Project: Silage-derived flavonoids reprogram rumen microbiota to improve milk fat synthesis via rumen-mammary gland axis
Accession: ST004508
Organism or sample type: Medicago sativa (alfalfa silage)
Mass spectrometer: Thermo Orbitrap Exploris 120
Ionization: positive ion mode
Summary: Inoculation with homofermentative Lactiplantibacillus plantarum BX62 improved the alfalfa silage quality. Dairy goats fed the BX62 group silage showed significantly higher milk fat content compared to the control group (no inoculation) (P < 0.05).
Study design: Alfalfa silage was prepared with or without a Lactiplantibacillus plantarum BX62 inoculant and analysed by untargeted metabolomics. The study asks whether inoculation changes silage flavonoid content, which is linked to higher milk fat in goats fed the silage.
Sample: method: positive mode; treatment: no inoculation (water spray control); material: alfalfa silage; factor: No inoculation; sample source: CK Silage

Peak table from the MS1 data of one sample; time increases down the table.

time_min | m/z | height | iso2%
4.97 | 367.3032 | 1.4e6 | -
4.98 | 370.3312 | 8.3e6 | -
4.98 | 452.3363 | 5.2e6 | -
4.98 | 321.2785 | 4.1e6 | -
4.98 | 298.2737 | 2.9e6 | -
4.98 | 575.4257 | 2.1e6 | -
4.98 | 445.3678 | 1.9e6 | -
4.98 | 242.2475 | 1.5e6 | -
4.98 | 409.2735 | 1.4e6 | -
4.98 | 677.4874 | 1.3e6 | -
4.99 | 333.2785 | 1.0e7 | -
4.99 | 349.2728 | 9.7e6 | -
4.99 | 395.3155 | 6.5e6 | -
4.99 | 482.3296 | 2.9e6 | -
4.99 | 315.2524 | 2.4e6 | -
4.99 | 312.2892 | 2.0e6 | -
4.99 | 384.3107 | 1.7e6 | -
4.99 | 345.2785 | 1.6e6 | -
4.99 | 606.5452 | 9.7e6 | -
4.99 | 411.3102 | 4.8e6 | -
4.99 | 443.3517 | 3.0e6 | -
4.99 | 377.3258 | 2.4e6 | -
4.99 | 377.3049 | 2.0e6 | -
4.99 | 399.3079 | 2.0e6 | -
4.99 | 571.4373 | 1.5e6 | -
4.99 | 293.2473 | 1.4e6 | -
4.99 | 672.5236 | 1.4e6 | -
4.99 | 688.4985 | 1.3e6 | -
4.99 | 649.3002 | 1.3e6 | -
4.99 | 253.2161 | 1.3e6 | -
4.99 | 213.1847 | 1.2e6 | -
5.00 | 85.0758 | 9.0e6 | -
5.00 | 473.3611 | 7.3e6 | -
5.00 | 141.1020 | 3.9e6 | -
5.00 | 366.3727 | 3.6e6 | -
5.00 | 74.0599 | 3.6e6 | -
5.00 | 489.3561 | 2.5e6 | -
5.00 | 502.3784 | 2.4e6 | -
5.00 | 609.4478 | 2.0e6 | -
5.00 | 394.3521 | 1.8e6 | -
5.00 | 562.4303 | 1.8e6 | -
5.00 | 553.4111 | 1.6e6 | -
5.01 | 625.3004 | 8.2e6 | -
5.01 | 612.2909 | 3.2e6 | -
5.01 | 422.3842 | 2.4e6 | -
5.01 | 337.2735 | 2.4e6 | -
5.01 | 567.2608 | 2.0e6 | -
5.01 | 553.9142 | 1.9e6 | -
5.01 | 461.3615 | 1.4e6 | -
5.01 | 604.4453 | 1.3e6 | -
5.01 | 628.5007 | 1.7e6 | -
5.02 | 1020.7760 | 1.7e6 | -
5.02 | 916.6554 | 1.3e6 | -
5.03 | 578.2507 | 4.5e6 | -
5.03 | 1025.7280 | 2.1e6 | -
5.03 | 148.4440 | 3.2e6 | -
5.03 | 148.3209 | 2.2e6 | -
5.03 | 877.5845 | 2.1e6 | -
5.03 | 584.4748 | 2.0e6 | -
5.03 | 589.4274 | 1.5e6 | -
5.03 | 873.6311 | 1.3e6 | -
5.03 | 802.5877 | 1.3e6 | -
5.04 | 545.4035 | 1.4e6 | -
5.05 | 763.5200 | 2.8e6 | -
5.05 | 758.5605 | 2.6e6 | -
5.05 | 540.4443 | 1.9e6 | -
5.05 | 631.2326 | 1.8e6 | -
5.05 | 833.5575 | 4.5e6 | -
5.05 | 872.6287 | 2.6e6 | -
5.05 | 719.4905 | 2.2e6 | -
5.05 | 811.5814 | 1.8e6 | -
5.05 | 313.2731 | 1.5e6 | -
5.06 | 828.6048 | 6.7e6 | 13
5.06 | 665.3327 | 5.6e6 | -
5.06 | 789.5348 | 5.0e6 | -
5.06 | 714.5362 | 4.7e6 | -
5.06 | 496.3639 | 2.5e6 | -
5.06 | 383.2942 | 1.8e6 | -
5.06 | 501.3774 | 1.6e6 | -
5.06 | 453.3950 | 1.5e6 | -
5.06 | 418.3313 | 1.3e6 | -
5.07 | 579.2562 | 3.0e6 | -
5.07 | 812.6125 | 2.8e6 | -
5.07 | 711.4959 | 2.7e6 | -
5.07 | 633.4678 | 2.5e6 | -
5.08 | 670.5105 | 6.2e6 | -
5.08 | 340.3572 | 5.0e6 | -
5.08 | 335.2943 | 3.4e6 | -
5.08 | 675.4627 | 3.3e6 | -
5.08 | 531.4017 | 3.0e6 | -
5.08 | 316.2842 | 2.9e6 | -
5.08 | 399.2892 | 2.8e6 | -
5.08 | 582.4312 | 2.3e6 | -
5.08 | 767.5492 | 1.9e6 | -
5.08 | 496.4188 | 1.8e6 | -
5.08 | 324.2891 | 1.6e6 | -
5.08 | 684.5013 | 1.3e6 | -
5.08 | 540.3851 | 1.3e6 | -
5.08 | 359.2942 | 9.8e6 | -
5.08 | 745.5071 | 8.0e6 | 13
5.08 | 723.5222 | 3.7e6 | -
5.08 | 639.2820 | 3.5e6 | -
5.08 | 573.4888 | 2.2e6 | -
5.08 | 371.1007 | 1.5e6 | -
5.08 | 653.4842 | 1.5e6 | -
5.08 | 339.2893 | 1.4e6 | -
5.09 | 349.2734 | 1.0e7 | -
5.09 | 363.2890 | 7.8e6 | -
5.09 | 307.2630 | 6.2e6 | -
5.09 | 375.2891 | 4.7e6 | -
5.09 | 768.5859 | 3.7e6 | -
5.09 | 611.4572 | 2.3e6 | -
5.09 | 406.3317 | 2.1e6 | -
5.09 | 336.2528 | 2.1e6 | -
5.09 | 662.4867 | 2.0e6 | -
5.09 | 518.3729 | 1.6e6 | -
5.09 | 569.4219 | 1.5e6 | -
5.10 | 626.4832 | 8.7e6 | -
5.10 | 323.2943 | 4.2e6 | -
5.10 | 631.4385 | 4.2e6 | -
5.10 | 475.3786 | 3.4e6 | -
5.10 | 382.3101 | 2.9e6 | -
5.10 | 560.4190 | 2.7e6 | -
5.10 | 275.2002 | 2.7e6 | -
5.10 | 354.3368 | 1.7e6 | -
5.10 | 722.5376 | 1.6e6 | -
5.10 | 491.3730 | 2.1e6 | -
5.10 | 609.4533 | 2.1e6 | -
5.10 | 942.7518 | 2.0e6 | -
5.10 | 293.2109 | 1.8e6 | -
5.10 | 717.4557 | 1.8e6 | -
5.10 | 465.3098 | 1.7e6 | -
5.11 | 679.4979 | 7.1e6 | 10
5.11 | 724.5585 | 5.7e6 | 12
5.11 | 297.2896 | 4.5e6 | -
5.11 | 461.3622 | 2.4e6 | -
5.11 | 342.2996 | 2.3e6 | -
5.11 | 1008.7411 | 2.0e6 | -
5.11 | 454.3313 | 1.7e6 | -
5.11 | 316.3210 | 1.7e6 | -
5.11 | 1030.5271 | 1.4e6 | -
5.11 | 295.2258 | 1.4e6 | -
5.11 | 314.3055 | 1.3e6 | -
5.12 | 377.3049 | 6.9e6 | -
5.12 | 351.2893 | 3.8e6 | -
5.12 | 964.7139 | 3.3e6 | -
5.12 | 132.1017 | 2.2e6 | -
5.12 | 582.5458 | 2.2e6 | -
5.12 | 70.8117 | 2.2e6 | -
5.12 | 599.4441 | 1.6e6 | -
5.12 | 401.3043 | 1.4e6 | -
5.12 | 582.4575 | 5.3e6 | -
5.12 | 565.4303 | 2.8e6 | -
5.12 | 610.4846 | 2.8e6 | -
5.12 | 640.4731 | 1.9e6 | -
5.12 | 589.4433 | 1.6e6 | -
5.12 | 691.5078 | 1.5e6 | -
5.13 | 680.5307 | 9.8e6 | 9
5.13 | 587.4108 | 3.8e6 | -
5.13 | 372.3104 | 3.0e6 | -
5.13 | 341.3042 | 2.7e6 | -
5.13 | 128.1432 | 2.0e6 | -
5.14 | 585.4281 | 7.0e6 | -
5.14 | 608.5603 | 5.9e6 | -
5.14 | 920.6875 | 5.0e6 | 14
5.14 | 673.4280 | 3.2e6 | -
5.14 | 70.8120 | 2.7e6 | -
5.14 | 226.2159 | 2.6e6 | -
5.14 | 88.1119 | 2.2e6 | -
5.14 | 569.4755 | 2.1e6 | -
5.14 | 698.4172 | 1.9e6 | -
5.14 | 925.6419 | 1.9e6 | -
5.14 | 581.5149 | 1.9e6 | -
5.14 | 74.0963 | 1.7e6 | -
5.14 | 521.4039 | 1.5e6 | -
5.14 | 376.3202 | 1.4e6 | -
5.14 | 584.4216 | 6.8e6 | -
5.14 | 543.3857 | 4.9e6 | -
5.14 | 116.0704 | 4.6e6 | -
5.14 | 608.2426 | 4.3e6 | -
5.14 | 629.4028 | 3.9e6 | -
5.14 | 903.4901 | 3.4e6 | -
5.14 | 538.4296 | 3.0e6 | -
5.14 | 566.4624 | 2.8e6 | -
5.14 | 606.2832 | 2.5e6 | -
5.14 | 212.2008 | 2.2e6 | -
5.14 | 693.3626 | 2.1e6 | -
5.14 | 70.5704 | 1.6e6 | -
5.14 | 716.5211 | 1.5e6 | -
5.14 | 99.8028 | 1.3e6 | -
5.15 | 591.4449 | 6.8e6 | 9
5.15 | 565.2437 | 5.6e6 | -
5.15 | 876.6609 | 7.4e6 | 19
5.15 | 425.3410 | 4.0e6 | -
5.15 | 582.4878 | 3.3e6 | -
5.15 | 881.6152 | 2.8e6 | -
5.15 | 904.6917 | 1.8e6 | -
5.15 | 859.6336 | 1.6e6 | -
5.15 | 565.4037 | 1.4e6 | -
5.15 | 385.3092 | 1.4e6 | -
